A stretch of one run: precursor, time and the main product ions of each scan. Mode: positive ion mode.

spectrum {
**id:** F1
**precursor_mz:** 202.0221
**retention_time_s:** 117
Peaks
1) 176.9839 | 59
2) 170.0628 | 25
3) 158.9735 | 23
4) 146.0633 | 99
5) 144.0841 | 46
6) 143.0770 | 64
7) 142.0687 | 32
8) 132.0849 | 25
9) 118.0694 | 100
10) 115.0581 | 31
}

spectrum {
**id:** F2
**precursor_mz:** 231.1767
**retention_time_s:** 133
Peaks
1) 198.9340 | 4
2) 132.1082 | 3
3) 132.0835 | 4
4) 130.0683 | 3
5) 110.0762 | 4
6) 87.1045 | 4
7) 86.1014 | 100
8) 84.0841 | 4
9) 72.0860 | 27
10) 69.0759 | 10
}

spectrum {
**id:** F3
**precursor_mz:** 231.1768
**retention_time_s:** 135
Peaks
1) 200.9489 | 5
2) 152.9578 | 5
3) 132.1039 | 10
4) 86.1014 | 100
5) 84.0859 | 10
6) 73.0862 | 7
7) 72.0865 | 59
8) 70.0712 | 8
9) 69.0754 | 14
}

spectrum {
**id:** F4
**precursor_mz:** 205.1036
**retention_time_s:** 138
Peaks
1) 170.0633 | 19
2) 159.0954 | 17
3) 146.0635 | 92
4) 144.0839 | 44
5) 143.0763 | 50
6) 142.0687 | 26
7) 132.0843 | 30
8) 130.0688 | 19
9) 118.0689 | 100
10) 115.0583 | 21
}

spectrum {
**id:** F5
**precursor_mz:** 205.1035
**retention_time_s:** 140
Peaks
1) 170.0633 | 19
2) 159.0955 | 17
3) 146.0637 | 94
4) 144.0842 | 50
5) 143.0766 | 51
6) 142.0686 | 25
7) 132.0843 | 31
8) 130.0689 | 20
9) 118.0692 | 100
10) 115.0582 | 21
}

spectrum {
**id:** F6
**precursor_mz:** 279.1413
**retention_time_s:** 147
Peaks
1) 137.0833 | 7
2) 136.0790 | 100
3) 123.0822 | 19
4) 120.0846 | 25
5) 119.0528 | 15
6) 116.0741 | 25
7) 110.0749 | 11
8) 91.0592 | 12
9) 84.0837 | 6
10) 70.0715 | 8
}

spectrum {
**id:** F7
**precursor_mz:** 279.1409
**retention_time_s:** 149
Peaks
1) 137.0822 | 6
2) 136.0791 | 100
3) 123.0823 | 5
4) 120.0838 | 20
5) 119.0529 | 15
6) 116.0744 | 27
7) 110.0752 | 8
8) 91.0587 | 16
9) 84.0863 | 4
10) 70.0708 | 8
}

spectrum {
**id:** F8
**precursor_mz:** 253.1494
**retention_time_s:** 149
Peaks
1) 234.9545 | 73
2) 147.1162 | 17
3) 136.0783 | 22
4) 130.0910 | 20
5) 120.0851 | 100
6) 110.0759 | 29
7) 103.0593 | 20
8) 86.0992 | 15
9) 84.0856 | 31
10) 70.0700 | 22
}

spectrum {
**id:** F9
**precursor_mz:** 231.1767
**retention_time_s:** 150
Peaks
1) 132.1048 | 9
2) 129.1043 | 15
3) 120.0851 | 19
4) 116.0748 | 51
5) 110.0754 | 21
6) 86.1010 | 100
7) 84.0849 | 23
8) 74.0668 | 9
9) 72.0859 | 53
10) 70.0701 | 50
}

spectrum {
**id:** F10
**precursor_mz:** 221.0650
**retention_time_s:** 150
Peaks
1) 187.0995 | 4
2) 186.0930 | 100
3) 185.0853 | 61
4) 170.0734 | 6
5) 169.0659 | 4
6) 120.0856 | 11
7) 109.0744 | 4
8) 108.0723 | 66
9) 107.0637 | 22
10) 84.0851 | 6
}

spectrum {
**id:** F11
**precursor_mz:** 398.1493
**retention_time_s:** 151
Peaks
1) 380.1330 | 31
2) 268.0797 | 60
3) 259.1153 | 14
4) 215.1421 | 15
5) 175.1209 | 13
6) 151.9869 | 62
7) 149.0781 | 23
8) 148.0672 | 14
9) 147.0624 | 100
10) 118.0362 | 26
}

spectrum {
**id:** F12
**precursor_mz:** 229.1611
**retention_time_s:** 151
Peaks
1) 175.1227 | 13
2) 130.0694 | 7
3) 129.1052 | 9
4) 120.0844 | 5
5) 116.0743 | 100
6) 110.0752 | 43
7) 86.1012 | 95
8) 84.0847 | 12
9) 72.0869 | 19
10) 70.0696 | 36
}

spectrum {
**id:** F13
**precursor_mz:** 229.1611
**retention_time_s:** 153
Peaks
1) 175.1218 | 5
2) 152.0832 | 4
3) 117.0770 | 5
4) 116.0745 | 100
5) 110.0757 | 17
6) 86.1013 | 80
7) 84.0855 | 6
8) 72.0873 | 12
9) 70.0710 | 40
10) 69.0746 | 7
}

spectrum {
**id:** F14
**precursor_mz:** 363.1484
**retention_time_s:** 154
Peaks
1) 305.0985 | 13
2) 304.0953 | 100
3) 278.1161 | 45
4) 260.1050 | 36
5) 120.0841 | 8
6) 111.0599 | 7
7) 110.0755 | 8
8) 86.1022 | 7
9) 86.0392 | 11
10) 84.0494 | 7
}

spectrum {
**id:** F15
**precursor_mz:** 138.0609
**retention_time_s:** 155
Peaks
1) 138.0593 | 100
2) 124.0441 | 9
3) 110.0678 | 4
4) 108.0477 | 11
5) 96.0488 | 28
6) 94.0477 | 4
7) 91.0592 | 6
8) 80.0514 | 4
9) 79.0460 | 15
10) 78.0388 | 43
}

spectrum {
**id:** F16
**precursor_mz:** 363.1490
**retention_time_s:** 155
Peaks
1) 305.0970 | 11
2) 304.0948 | 100
3) 278.1156 | 33
4) 260.1049 | 28
5) 150.0604 | 7
6) 120.0842 | 8
7) 110.0744 | 8
8) 86.1020 | 8
9) 86.0395 | 14
10) 84.0859 | 6
}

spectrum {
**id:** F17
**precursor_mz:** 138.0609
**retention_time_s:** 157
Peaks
1) 138.0583 | 100
2) 124.0441 | 9
3) 108.0478 | 6
4) 106.0328 | 5
5) 96.0482 | 19
6) 95.0412 | 2
7) 94.0472 | 2
8) 80.0530 | 4
9) 79.0462 | 22
10) 78.0390 | 33
}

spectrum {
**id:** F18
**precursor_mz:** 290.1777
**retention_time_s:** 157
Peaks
1) 189.1256 | 44
2) 159.0785 | 17
3) 143.1208 | 94
4) 132.1057 | 100
5) 131.0852 | 37
6) 130.0909 | 19
7) 113.0746 | 15
8) 110.0741 | 18
9) 86.1010 | 66
10) 74.0655 | 34
}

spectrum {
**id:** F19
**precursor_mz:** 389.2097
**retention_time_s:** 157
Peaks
1) 243.1372 | 50
2) 240.1012 | 39
3) 212.1050 | 100
4) 197.1327 | 51
5) 195.0798 | 54
6) 167.0848 | 65
7) 132.1059 | 66
8) 129.0692 | 54
9) 86.1015 | 54
10) 84.0492 | 67
}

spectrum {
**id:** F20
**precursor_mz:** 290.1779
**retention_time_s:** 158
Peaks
1) 189.1265 | 42
2) 143.1212 | 83
3) 132.1060 | 100
4) 131.0847 | 25
5) 120.0837 | 14
6) 110.0734 | 17
7) 86.1011 | 52
8) 74.0657 | 39
9) 72.0855 | 19
10) 70.0708 | 13
}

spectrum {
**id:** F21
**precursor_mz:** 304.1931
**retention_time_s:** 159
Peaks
1) 156.0802 | 40
2) 145.1013 | 100
3) 136.0793 | 32
4) 132.1061 | 58
5) 127.0922 | 23
6) 110.0750 | 58
7) 100.0800 | 59
8) 86.1016 | 64
9) 74.0656 | 30
10) 72.0861 | 25
}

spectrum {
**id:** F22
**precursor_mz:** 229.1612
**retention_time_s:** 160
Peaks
1) 132.1056 | 3
2) 130.0909 | 4
3) 117.0772 | 3
4) 116.0747 | 100
5) 110.0748 | 3
6) 86.1012 | 64
7) 84.0861 | 6
8) 72.0862 | 43
9) 70.0709 | 33
10) 69.0751 | 4
}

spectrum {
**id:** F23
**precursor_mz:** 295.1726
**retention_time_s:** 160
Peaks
1) 165.0579 | 17
2) 147.1162 | 16
3) 137.0629 | 13
4) 136.0797 | 35
5) 130.0910 | 20
6) 129.1061 | 16
7) 120.0836 | 13
8) 110.0758 | 9
9) 86.1011 | 100
10) 84.0858 | 14
}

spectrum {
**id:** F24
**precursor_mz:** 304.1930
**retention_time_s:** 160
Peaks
1) 264.2091 | 15
2) 156.0794 | 21
3) 145.1015 | 100
4) 137.1108 | 33
5) 132.1055 | 47
6) 110.0754 | 47
7) 101.0772 | 17
8) 100.0803 | 35
9) 86.1017 | 50
10) 74.0657 | 27
}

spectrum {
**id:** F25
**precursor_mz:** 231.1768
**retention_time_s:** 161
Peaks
1) 132.1058 | 7
2) 117.0785 | 6
3) 116.0747 | 100
4) 110.0754 | 3
5) 87.1044 | 4
6) 86.1011 | 63
7) 84.0860 | 3
8) 73.0896 | 2
9) 72.0860 | 79
10) 70.0707 | 34
}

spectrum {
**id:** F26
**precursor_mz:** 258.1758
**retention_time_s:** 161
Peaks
1) 183.1165 | 100
2) 182.1322 | 33
3) 175.1221 | 69
4) 158.0957 | 47
5) 138.0949 | 60
6) 116.0754 | 35
7) 110.0753 | 32
8) 86.1013 | 77
9) 84.0494 | 51
10) 70.0714 | 30
}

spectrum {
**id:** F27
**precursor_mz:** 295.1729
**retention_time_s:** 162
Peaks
1) 182.0836 | 9
2) 165.0579 | 19
3) 147.1163 | 12
4) 136.0792 | 38
5) 130.0898 | 15
6) 129.1058 | 12
7) 123.0474 | 9
8) 120.0843 | 13
9) 86.1013 | 100
10) 84.0861 | 8
}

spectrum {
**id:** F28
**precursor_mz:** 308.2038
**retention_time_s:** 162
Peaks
1) 308.1992 | 100
2) 266.1886 | 22
3) 265.2125 | 7
4) 264.2098 | 44
5) 262.1935 | 10
6) 221.1678 | 28
7) 220.1839 | 8
8) 138.1128 | 6
9) 137.1110 | 65
10) 110.0750 | 5
}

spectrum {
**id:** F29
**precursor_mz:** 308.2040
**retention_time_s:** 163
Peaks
1) 266.1887 | 29
2) 265.2130 | 8
3) 264.2095 | 62
4) 262.1932 | 14
5) 222.1994 | 6
6) 221.1677 | 41
7) 220.1843 | 10
8) 138.1145 | 7
9) 137.1110 | 100
10) 86.1018 | 7
}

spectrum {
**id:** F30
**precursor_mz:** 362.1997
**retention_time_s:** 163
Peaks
1) 243.1369 | 26
2) 203.1054 | 100
3) 197.1324 | 27
4) 185.0959 | 34
5) 168.0679 | 23
6) 158.0859 | 22
7) 140.0741 | 84
8) 132.1059 | 31
9) 102.0591 | 27
10) 86.1016 | 27
}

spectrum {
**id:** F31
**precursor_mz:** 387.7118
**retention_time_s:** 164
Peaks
1) 331.1988 | 23
2) 244.1683 | 100
3) 239.1068 | 21
4) 201.1265 | 20
5) 147.1163 | 35
6) 143.0484 | 19
7) 132.1056 | 20
8) 129.1054 | 27
9) 102.0594 | 22
10) 86.1011 | 36
}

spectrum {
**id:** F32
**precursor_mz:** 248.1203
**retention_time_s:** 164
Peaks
1) 248.1170 | 100
2) 230.1068 | 75
3) 218.1049 | 13
4) 217.0986 | 53
5) 215.0833 | 57
6) 214.0749 | 17
7) 202.0753 | 46
8) 156.0844 | 14
9) 137.0636 | 12
10) 120.0853 | 13
}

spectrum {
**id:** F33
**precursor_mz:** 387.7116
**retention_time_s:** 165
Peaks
1) 244.1683 | 100
2) 239.1051 | 21
3) 231.1013 | 21
4) 159.0800 | 32
5) 147.1176 | 31
6) 132.1058 | 38
7) 129.1068 | 21
8) 102.0584 | 33
9) 86.1011 | 39
10) 84.0492 | 25
}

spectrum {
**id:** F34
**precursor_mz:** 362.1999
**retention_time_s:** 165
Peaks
1) 243.1383 | 24
2) 231.0999 | 21
3) 203.1058 | 100
4) 197.1328 | 34
5) 185.0952 | 22
6) 168.0694 | 19
7) 140.0745 | 55
8) 132.1059 | 24
9) 102.0594 | 24
10) 86.1017 | 36
}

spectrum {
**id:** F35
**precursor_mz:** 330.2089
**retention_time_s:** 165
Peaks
1) 221.0960 | 19
2) 217.1217 | 100
3) 198.0777 | 15
4) 173.0956 | 19
5) 152.0740 | 20
6) 134.0629 | 18
7) 132.1057 | 24
8) 110.0754 | 28
9) 86.1011 | 58
10) 70.0701 | 22
}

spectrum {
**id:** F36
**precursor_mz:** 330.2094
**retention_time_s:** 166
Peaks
1) 282.1838 | 22
2) 217.1210 | 100
3) 173.0943 | 18
4) 152.0751 | 23
5) 134.0641 | 22
6) 132.1057 | 23
7) 110.0750 | 35
8) 102.0593 | 20
9) 86.1012 | 72
10) 70.0711 | 37
}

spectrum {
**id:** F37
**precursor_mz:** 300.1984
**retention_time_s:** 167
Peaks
1) 229.1579 | 23
2) 137.0648 | 11
3) 136.0656 | 100
4) 129.1063 | 11
5) 120.0844 | 10
6) 116.0748 | 8
7) 110.0754 | 23
8) 86.1016 | 18
9) 84.0859 | 9
10) 70.0709 | 17
}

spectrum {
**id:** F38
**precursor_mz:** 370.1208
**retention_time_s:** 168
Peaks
1) 208.0632 | 8
2) 204.0675 | 6
3) 190.0525 | 8
4) 187.1113 | 10
5) 163.0607 | 8
6) 162.0583 | 100
7) 136.0798 | 12
8) 110.0745 | 15
9) 86.1011 | 9
10) 84.0853 | 5
}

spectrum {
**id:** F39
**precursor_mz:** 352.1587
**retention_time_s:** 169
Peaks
1) 166.0897 | 48
2) 162.0578 | 30
3) 159.0798 | 26
4) 143.1213 | 21
5) 141.0693 | 33
6) 136.0789 | 21
7) 120.0851 | 100
8) 110.0741 | 20
9) 102.0588 | 25
10) 84.0858 | 18
}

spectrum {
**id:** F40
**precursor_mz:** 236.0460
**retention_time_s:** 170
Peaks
1) 210.0472 | 12
2) 178.0532 | 28
3) 176.0728 | 19
4) 163.0623 | 9
5) 162.0579 | 100
6) 161.0507 | 62
7) 144.0483 | 20
8) 134.0634 | 14
9) 133.0559 | 30
10) 116.0535 | 11
}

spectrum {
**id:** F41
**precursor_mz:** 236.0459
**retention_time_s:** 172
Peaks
1) 220.0295 | 12
2) 210.0480 | 13
3) 178.0529 | 21
4) 176.0739 | 13
5) 162.0590 | 100
6) 161.0506 | 42
7) 144.0477 | 21
8) 134.0643 | 19
9) 133.0553 | 23
10) 116.0524 | 13
}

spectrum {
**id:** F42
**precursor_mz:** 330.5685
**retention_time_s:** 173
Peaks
1) 282.0309 | 32
2) 264.0208 | 16
3) 256.0517 | 11
4) 246.0100 | 8
5) 238.0414 | 13
6) 220.0308 | 9
7) 210.0466 | 8
8) 202.0209 | 8
9) 163.0619 | 9
10) 162.0584 | 100
}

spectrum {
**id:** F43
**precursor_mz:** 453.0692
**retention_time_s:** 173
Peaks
1) 283.0354 | 15
2) 282.0310 | 100
3) 264.0205 | 54
4) 256.0510 | 23
5) 246.0118 | 33
6) 245.1886 | 35
7) 229.1571 | 14
8) 208.0627 | 16
9) 162.0591 | 44
10) 86.1009 | 24
}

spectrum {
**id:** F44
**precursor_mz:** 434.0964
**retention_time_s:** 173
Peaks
1) 300.0419 | 3
2) 282.0309 | 22
3) 264.0205 | 11
4) 246.0102 | 4
5) 231.0484 | 5
6) 230.0451 | 100
7) 208.0638 | 9
8) 190.0527 | 7
9) 163.0618 | 5
10) 162.0584 | 43
}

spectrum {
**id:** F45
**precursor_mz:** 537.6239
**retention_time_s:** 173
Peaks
1) 471.0714 | 20
2) 454.0646 | 16
3) 453.0621 | 68
4) 282.0310 | 45
5) 264.0204 | 22
6) 246.0100 | 9
7) 208.0634 | 47
8) 190.0529 | 30
9) 163.0614 | 11
10) 162.0583 | 100
}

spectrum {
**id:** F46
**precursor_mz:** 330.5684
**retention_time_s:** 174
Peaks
1) 282.0306 | 35
2) 264.0205 | 19
3) 256.0516 | 12
4) 246.0099 | 7
5) 238.0414 | 15
6) 220.0312 | 12
7) 210.0467 | 9
8) 202.0206 | 10
9) 163.0619 | 10
10) 162.0585 | 100
}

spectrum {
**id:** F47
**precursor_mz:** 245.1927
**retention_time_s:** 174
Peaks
1) 238.0410 | 18
2) 228.0573 | 10
3) 220.0307 | 15
4) 210.0468 | 17
5) 202.0214 | 13
6) 192.0362 | 10
7) 162.0581 | 100
8) 144.0472 | 16
9) 134.0636 | 12
10) 86.1013 | 60
}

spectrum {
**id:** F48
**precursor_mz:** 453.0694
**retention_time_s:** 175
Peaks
1) 282.0302 | 42
2) 264.0205 | 19
3) 246.1906 | 15
4) 246.0110 | 10
5) 245.1885 | 100
6) 208.0630 | 7
7) 199.1841 | 8
8) 162.0583 | 22
9) 132.1057 | 7
10) 86.1009 | 55
}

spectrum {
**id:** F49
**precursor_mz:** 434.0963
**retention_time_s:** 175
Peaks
1) 283.0348 | 5
2) 282.0304 | 31
3) 264.0204 | 16
4) 246.0093 | 6
5) 231.0491 | 5
6) 230.0451 | 100
7) 208.0629 | 14
8) 190.0520 | 10
9) 163.0607 | 7
10) 162.0584 | 63
}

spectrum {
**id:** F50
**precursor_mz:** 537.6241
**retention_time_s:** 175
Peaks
1) 471.0715 | 14
2) 454.0646 | 15
3) 453.0615 | 58
4) 282.0306 | 43
5) 264.0202 | 19
6) 246.0096 | 9
7) 208.0630 | 46
8) 190.0530 | 32
9) 163.0611 | 9
10) 162.0583 | 100
}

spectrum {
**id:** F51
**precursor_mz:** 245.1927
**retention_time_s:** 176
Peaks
1) 238.0420 | 14
2) 220.0307 | 10
3) 210.0463 | 8
4) 202.0208 | 7
5) 192.0365 | 7
6) 162.0585 | 64
7) 144.0480 | 12
8) 134.0632 | 7
9) 86.1012 | 100
10) 69.0758 | 7
}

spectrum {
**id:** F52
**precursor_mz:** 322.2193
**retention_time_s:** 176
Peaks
1) 322.2146 | 100
2) 280.2035 | 17
3) 279.2273 | 6
4) 278.2244 | 45
5) 276.2101 | 12
6) 235.1830 | 21
7) 234.1990 | 7
8) 162.0597 | 9
9) 151.1264 | 52
10) 110.0756 | 7
}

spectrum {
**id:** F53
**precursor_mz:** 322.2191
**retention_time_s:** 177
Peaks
1) 322.2143 | 100
2) 303.1307 | 7
3) 280.2040 | 25
4) 278.2258 | 51
5) 278.1343 | 17
6) 276.2087 | 11
7) 235.1835 | 29
8) 234.2000 | 7
9) 151.1265 | 59
10) 110.0754 | 9
}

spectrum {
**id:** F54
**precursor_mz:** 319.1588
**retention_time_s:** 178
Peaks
1) 302.1272 | 33
2) 284.1166 | 20
3) 278.2252 | 13
4) 278.1354 | 11
5) 277.1318 | 100
6) 259.1217 | 37
7) 233.1429 | 9
8) 231.0796 | 27
9) 173.1316 | 10
10) 151.1260 | 15
}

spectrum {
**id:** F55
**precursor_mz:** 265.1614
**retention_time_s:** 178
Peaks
1) 177.0584 | 48
2) 162.0588 | 6
3) 149.0635 | 8
4) 145.0323 | 41
5) 121.0880 | 9
6) 120.0847 | 100
7) 117.0371 | 10
8) 116.0749 | 15
9) 103.0586 | 13
10) 72.0866 | 13
}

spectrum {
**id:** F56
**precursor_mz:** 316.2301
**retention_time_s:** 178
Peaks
1) 302.1277 | 25
2) 284.1167 | 17
3) 277.1322 | 100
4) 259.1212 | 35
5) 231.0795 | 31
6) 173.1316 | 17
7) 171.1531 | 19
8) 110.0760 | 16
9) 86.1009 | 26
10) 72.0863 | 17
}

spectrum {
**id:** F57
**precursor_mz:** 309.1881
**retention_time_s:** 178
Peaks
1) 267.1123 | 25
2) 249.1003 | 24
3) 239.1170 | 24
4) 221.1063 | 37
5) 194.0947 | 16
6) 176.0846 | 39
7) 175.1219 | 28
8) 162.0573 | 17
9) 110.0752 | 100
10) 86.1017 | 62
}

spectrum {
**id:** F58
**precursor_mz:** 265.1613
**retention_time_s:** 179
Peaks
1) 177.0581 | 12
2) 166.0890 | 8
3) 149.0634 | 5
4) 145.0320 | 10
5) 121.0882 | 7
6) 120.0848 | 100
7) 116.0748 | 16
8) 103.0584 | 10
9) 72.0864 | 22
10) 70.0710 | 4
}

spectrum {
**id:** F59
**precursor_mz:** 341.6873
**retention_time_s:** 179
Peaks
1) 324.1329 | 13
2) 306.1233 | 11
3) 267.1114 | 8
4) 253.0982 | 7
5) 221.1050 | 9
6) 207.0899 | 6
7) 162.0587 | 12
8) 156.0807 | 7
9) 110.0755 | 100
10) 86.1010 | 25
}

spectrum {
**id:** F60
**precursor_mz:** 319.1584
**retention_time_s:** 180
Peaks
1) 302.1273 | 31
2) 284.1171 | 16
3) 278.1360 | 13
4) 277.1325 | 100
5) 259.1221 | 34
6) 231.0788 | 30
7) 173.1316 | 8
8) 159.1170 | 14
9) 136.0805 | 7
10) 86.1013 | 12
}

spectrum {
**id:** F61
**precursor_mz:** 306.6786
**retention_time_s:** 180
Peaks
1) 267.1119 | 35
2) 249.1010 | 15
3) 221.1060 | 31
4) 176.0846 | 25
5) 175.1222 | 16
6) 166.0652 | 13
7) 156.0815 | 16
8) 110.0751 | 100
9) 86.1012 | 39
10) 84.0856 | 20
}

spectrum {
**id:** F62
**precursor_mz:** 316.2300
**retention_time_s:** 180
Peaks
1) 302.1281 | 30
2) 277.1313 | 100
3) 259.1216 | 32
4) 231.0778 | 35
5) 173.1307 | 20
6) 159.1165 | 47
7) 110.0750 | 40
8) 86.1017 | 47
9) 72.0867 | 31
10) 70.0709 | 19
}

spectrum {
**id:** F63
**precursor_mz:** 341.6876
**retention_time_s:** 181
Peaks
1) 324.1331 | 11
2) 306.1222 | 11
3) 267.1139 | 10
4) 162.0580 | 18
5) 156.0819 | 9
6) 130.0909 | 9
7) 120.0844 | 19
8) 110.0754 | 100
9) 86.1014 | 33
10) 70.0715 | 9
}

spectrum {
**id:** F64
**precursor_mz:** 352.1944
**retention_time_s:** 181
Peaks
1) 239.1071 | 20
2) 182.0846 | 46
3) 165.0584 | 35
4) 147.1173 | 19
5) 143.1224 | 53
6) 136.0792 | 81
7) 129.1053 | 26
8) 110.0753 | 37
9) 86.1010 | 100
10) 84.0850 | 19
}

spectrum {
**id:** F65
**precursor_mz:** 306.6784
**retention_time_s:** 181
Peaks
1) 267.1114 | 23
2) 221.1077 | 25
3) 221.0476 | 24
4) 162.0585 | 23
5) 130.0901 | 22
6) 112.0911 | 34
7) 110.0751 | 100
8) 86.1005 | 50
9) 84.0852 | 29
10) 70.0712 | 61
}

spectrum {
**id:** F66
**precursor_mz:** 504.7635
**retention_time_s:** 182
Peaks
1) 310.1788 | 89
2) 263.1412 | 50
3) 239.1159 | 52
4) 166.1009 | 81
5) 159.0802 | 88
6) 147.1163 | 81
7) 136.0794 | 100
8) 131.0854 | 70
9) 110.0745 | 63
10) 86.1007 | 72
}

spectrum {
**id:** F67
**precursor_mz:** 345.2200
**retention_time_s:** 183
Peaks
1) 215.1062 | 23
2) 201.1270 | 69
3) 198.0792 | 27
4) 186.1263 | 100
5) 169.1009 | 47
6) 152.0742 | 45
7) 141.1054 | 95
8) 127.0903 | 58
9) 86.1008 | 84
10) 72.0855 | 24
}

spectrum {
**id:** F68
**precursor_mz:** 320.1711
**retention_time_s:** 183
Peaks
1) 277.1311 | 28
2) 173.1317 | 38
3) 159.1161 | 100
4) 156.0813 | 13
5) 143.1204 | 16
6) 136.0793 | 14
7) 114.0957 | 17
8) 110.0750 | 17
9) 86.1008 | 42
10) 72.0872 | 14
}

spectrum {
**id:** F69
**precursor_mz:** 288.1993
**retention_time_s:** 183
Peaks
1) 157.0999 | 9
2) 143.1217 | 54
3) 130.0909 | 9
4) 129.1060 | 100
5) 120.0847 | 10
6) 118.0907 | 7
7) 116.0752 | 8
8) 110.0755 | 16
9) 86.1011 | 68
10) 72.0861 | 28
}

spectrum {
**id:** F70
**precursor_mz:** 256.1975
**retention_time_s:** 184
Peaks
1) 239.1860 | 11
2) 238.1821 | 100
3) 225.0560 | 8
4) 221.1743 | 7
5) 220.1722 | 65
6) 124.1163 | 7
7) 122.1001 | 5
8) 108.0849 | 6
9) 96.0850 | 6
10) 84.0854 | 6
}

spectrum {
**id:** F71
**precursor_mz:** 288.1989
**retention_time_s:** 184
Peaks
1) 157.1013 | 6
2) 143.1214 | 32
3) 132.1054 | 8
4) 130.1082 | 6
5) 130.0891 | 4
6) 129.1060 | 100
7) 120.0847 | 6
8) 110.0748 | 11
9) 86.1010 | 51
10) 72.0859 | 33
}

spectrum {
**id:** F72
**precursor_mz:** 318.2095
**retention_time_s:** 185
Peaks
1) 277.1321 | 32
2) 173.1320 | 68
3) 159.1162 | 95
4) 143.1226 | 24
5) 130.0891 | 22
6) 123.1208 | 32
7) 120.0839 | 26
8) 110.0757 | 50
9) 102.0952 | 56
10) 86.1009 | 100
}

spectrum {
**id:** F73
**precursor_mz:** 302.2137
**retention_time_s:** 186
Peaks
1) 195.0937 | 29
2) 157.1364 | 34
3) 156.0815 | 20
4) 143.1210 | 100
5) 136.0799 | 16
6) 132.1061 | 17
7) 120.0850 | 19
8) 110.0753 | 37
9) 86.1011 | 79
10) 72.0861 | 73
}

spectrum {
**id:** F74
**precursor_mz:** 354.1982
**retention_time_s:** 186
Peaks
1) 167.0735 | 17
2) 147.1167 | 22
3) 143.1215 | 13
4) 136.0796 | 17
5) 130.0899 | 19
6) 129.1064 | 15
7) 120.0846 | 100
8) 110.0749 | 12
9) 86.1009 | 25
10) 84.0860 | 13
}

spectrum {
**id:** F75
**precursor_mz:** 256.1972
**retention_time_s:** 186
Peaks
1) 256.1932 | 100
2) 239.1854 | 9
3) 238.1830 | 66
4) 225.0565 | 10
5) 221.1742 | 5
6) 220.1733 | 44
7) 130.0903 | 5
8) 120.0849 | 15
9) 110.0750 | 10
10) 84.0852 | 11
}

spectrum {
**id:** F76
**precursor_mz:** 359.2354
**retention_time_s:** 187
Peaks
1) 242.1530 | 58
2) 229.1207 | 32
3) 228.1360 | 52
4) 197.1305 | 56
5) 197.0833 | 72
6) 183.1163 | 57
7) 136.0791 | 32
8) 110.0760 | 39
9) 86.1013 | 100
10) 72.0868 | 26
}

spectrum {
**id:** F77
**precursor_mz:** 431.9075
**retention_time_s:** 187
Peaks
1) 289.1408 | 32
2) 229.1203 | 36
3) 221.0946 | 27
4) 215.1423 | 93
5) 201.1264 | 42
6) 187.1477 | 36
7) 187.1104 | 49
8) 110.0747 | 27
9) 86.1010 | 100
10) 72.0865 | 39
}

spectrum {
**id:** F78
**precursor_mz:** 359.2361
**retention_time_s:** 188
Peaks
1) 243.1367 | 34
2) 242.1522 | 32
3) 229.1210 | 41
4) 228.1381 | 20
5) 215.1431 | 22
6) 197.1318 | 37
7) 183.1169 | 46
8) 136.0791 | 21
9) 86.1010 | 100
10) 72.0861 | 24
}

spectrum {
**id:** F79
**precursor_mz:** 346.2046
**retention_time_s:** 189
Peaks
1) 212.0952 | 21
2) 201.1262 | 100
3) 187.1108 | 65
4) 169.1004 | 24
5) 156.1057 | 25
6) 142.0902 | 21
7) 141.1051 | 31
8) 132.1055 | 32
9) 86.1014 | 59
10) 72.0861 | 51
}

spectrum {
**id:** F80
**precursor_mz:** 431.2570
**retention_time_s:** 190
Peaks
1) 244.0622 | 32
2) 215.1048 | 50
3) 201.1255 | 33
4) 201.0911 | 40
5) 187.1112 | 100
6) 173.0954 | 49
7) 110.0753 | 34
8) 86.1012 | 69
9) 72.0865 | 45
10) 70.0705 | 31
}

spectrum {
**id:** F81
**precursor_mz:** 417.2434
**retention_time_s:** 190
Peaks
1) 215.1421 | 32
2) 201.1263 | 54
3) 187.0741 | 65
4) 173.1319 | 41
5) 159.0806 | 69
6) 143.1220 | 42
7) 141.0695 | 50
8) 129.1052 | 33
9) 86.1011 | 100
10) 72.0866 | 34
}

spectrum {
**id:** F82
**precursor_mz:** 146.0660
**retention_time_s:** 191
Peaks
1) 146.0635 | 31
2) 130.0455 | 5
3) 129.0511 | 26
4) 128.0533 | 100
5) 118.0690 | 6
6) 117.0613 | 10
7) 105.0487 | 5
8) 101.0429 | 3
9) 91.0588 | 15
10) 77.0438 | 3
}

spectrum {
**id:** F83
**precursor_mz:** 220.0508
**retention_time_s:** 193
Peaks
1) 204.0343 | 10
2) 202.0201 | 38
3) 184.0114 | 15
4) 147.0657 | 10
5) 146.0632 | 100
6) 132.0479 | 15
7) 130.0689 | 9
8) 128.0532 | 43
9) 118.0688 | 12
10) 107.0534 | 16
}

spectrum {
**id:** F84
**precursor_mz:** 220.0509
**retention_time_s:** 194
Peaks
1) 202.0208 | 31
2) 184.0096 | 16
3) 160.0787 | 41
4) 146.0632 | 100
5) 145.0569 | 15
6) 132.0854 | 13
7) 130.0710 | 16
8) 128.0530 | 37
9) 118.0684 | 14
10) 107.0527 | 26
}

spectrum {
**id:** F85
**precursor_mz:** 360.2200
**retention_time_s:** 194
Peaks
1) 247.1135 | 42
2) 243.1363 | 96
3) 201.1267 | 100
4) 197.1311 | 75
5) 132.1049 | 68
6) 120.0846 | 43
7) 102.0586 | 51
8) 86.1013 | 99
9) 84.0491 | 35
10) 72.0864 | 49
}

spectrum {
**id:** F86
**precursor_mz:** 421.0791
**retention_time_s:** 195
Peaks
1) 266.0363 | 100
2) 263.1424 | 28
3) 248.0247 | 55
4) 230.0164 | 21
5) 173.1327 | 17
6) 146.0635 | 41
7) 136.0796 | 56
8) 129.1061 | 22
9) 120.0849 | 52
10) 86.1017 | 37
}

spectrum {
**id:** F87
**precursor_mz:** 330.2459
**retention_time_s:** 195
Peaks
1) 231.1719 | 16
2) 215.1427 | 22
3) 213.1631 | 9
4) 185.1684 | 59
5) 169.1369 | 9
6) 120.0846 | 8
7) 110.0757 | 12
8) 86.1014 | 100
9) 72.0862 | 36
10) 70.0709 | 17
}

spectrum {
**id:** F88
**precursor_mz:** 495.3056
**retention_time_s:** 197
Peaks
1) 495.2982 | 100
2) 478.2717 | 12
3) 467.2753 | 10
4) 466.2721 | 27
5) 452.2561 | 9
6) 421.2135 | 10
7) 350.1774 | 5
8) 225.0940 | 7
9) 155.1215 | 9
10) 112.1162 | 7
}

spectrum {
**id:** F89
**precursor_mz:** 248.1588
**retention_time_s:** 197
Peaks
1) 226.0964 | 13
2) 225.0940 | 100
3) 210.0709 | 16
4) 155.1216 | 62
5) 131.0528 | 11
6) 113.0751 | 9
7) 112.1159 | 23
8) 107.0530 | 14
9) 91.0587 | 9
10) 84.0854 | 12
}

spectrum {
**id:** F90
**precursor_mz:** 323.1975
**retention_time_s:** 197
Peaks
1) 164.1101 | 41
2) 159.0951 | 57
3) 147.1172 | 24
4) 130.0903 | 31
5) 130.0691 | 33
6) 129.1061 | 51
7) 120.0847 | 100
8) 110.0752 | 26
9) 86.1011 | 25
10) 84.0866 | 27
}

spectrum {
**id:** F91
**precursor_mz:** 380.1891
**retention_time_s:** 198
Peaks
1) 187.1110 | 53
2) 174.0600 | 27
3) 166.0901 | 38
4) 146.0627 | 78
5) 143.1213 | 30
6) 136.0789 | 44
7) 129.1058 | 39
8) 120.0845 | 100
9) 110.0757 | 68
10) 86.1012 | 56
}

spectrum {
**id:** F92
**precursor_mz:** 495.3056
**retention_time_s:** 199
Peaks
1) 495.2984 | 100
2) 478.2722 | 13
3) 467.2754 | 10
4) 466.2719 | 29
5) 452.2562 | 9
6) 421.2144 | 11
7) 350.1771 | 5
8) 225.0940 | 8
9) 155.1217 | 11
10) 112.1163 | 7
}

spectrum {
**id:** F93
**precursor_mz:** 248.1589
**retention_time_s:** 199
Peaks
1) 226.0967 | 15
2) 225.0941 | 100
3) 210.0706 | 17
4) 155.1217 | 62
5) 131.0531 | 11
6) 113.0753 | 12
7) 112.1161 | 24
8) 107.0536 | 11
9) 91.0591 | 10
10) 84.0859 | 15
}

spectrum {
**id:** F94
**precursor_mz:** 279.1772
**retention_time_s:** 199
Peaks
1) 191.0738 | 5
2) 166.0901 | 15
3) 131.0537 | 3
4) 130.0687 | 3
5) 121.0885 | 3
6) 120.0848 | 76
7) 103.0584 | 6
8) 87.1047 | 5
9) 86.1011 | 100
10) 69.0755 | 7
}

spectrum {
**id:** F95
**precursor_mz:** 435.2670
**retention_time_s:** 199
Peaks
1) 318.1793 | 51
2) 227.1058 | 78
3) 215.1425 | 48
4) 204.1380 | 61
5) 199.1103 | 84
6) 185.1683 | 79
7) 129.1063 | 38
8) 120.0848 | 49
9) 86.1013 | 100
10) 72.0867 | 31
}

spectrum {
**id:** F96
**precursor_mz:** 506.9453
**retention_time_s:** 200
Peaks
1) 374.1945 | 58
2) 342.1681 | 67
3) 289.1416 | 100
4) 279.1376 | 57
5) 221.0953 | 62
6) 200.1425 | 61
7) 177.1064 | 48
8) 136.0793 | 77
9) 120.0848 | 64
10) 86.1017 | 77
}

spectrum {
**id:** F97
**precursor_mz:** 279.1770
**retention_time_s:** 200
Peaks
1) 191.0727 | 11
2) 166.0901 | 10
3) 163.0795 | 3
4) 146.0648 | 3
5) 121.0880 | 6
6) 120.0850 | 63
7) 103.0590 | 6
8) 87.1043 | 5
9) 86.1013 | 100
10) 69.0750 | 6
}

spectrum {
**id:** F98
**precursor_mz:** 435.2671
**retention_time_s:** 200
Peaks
1) 227.1063 | 65
2) 215.1418 | 83
3) 204.1374 | 53
4) 199.1102 | 55
5) 185.1677 | 64
6) 136.0786 | 38
7) 130.0901 | 32
8) 129.1062 | 40
9) 120.0843 | 85
10) 86.1012 | 100
}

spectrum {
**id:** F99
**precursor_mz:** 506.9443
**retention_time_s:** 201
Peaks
1) 279.1368 | 100
2) 274.1227 | 25
3) 247.1141 | 41
4) 244.1336 | 39
5) 215.1428 | 25
6) 201.1267 | 47
7) 136.0793 | 73
8) 120.0845 | 41
9) 86.1012 | 37
10) 70.0711 | 28
}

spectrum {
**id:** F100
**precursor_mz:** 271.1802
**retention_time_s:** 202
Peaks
1) 191.0736 | 38
2) 165.0943 | 22
3) 163.0792 | 17
4) 155.1215 | 51
5) 150.0715 | 44
6) 135.0477 | 15
7) 121.0685 | 14
8) 112.1162 | 38
9) 107.0533 | 100
10) 84.0858 | 16
}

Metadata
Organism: Mus musculus
Instrument: impact
Treatment: uninfected control
Extract: 50% methanol
Method: LC-MS C18 positive ESI, maXis Impact
Material: feces
Time: day 64 post-infection
Health: healthy
Infection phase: post
Latitude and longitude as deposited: 32.84 N, 117.26 W
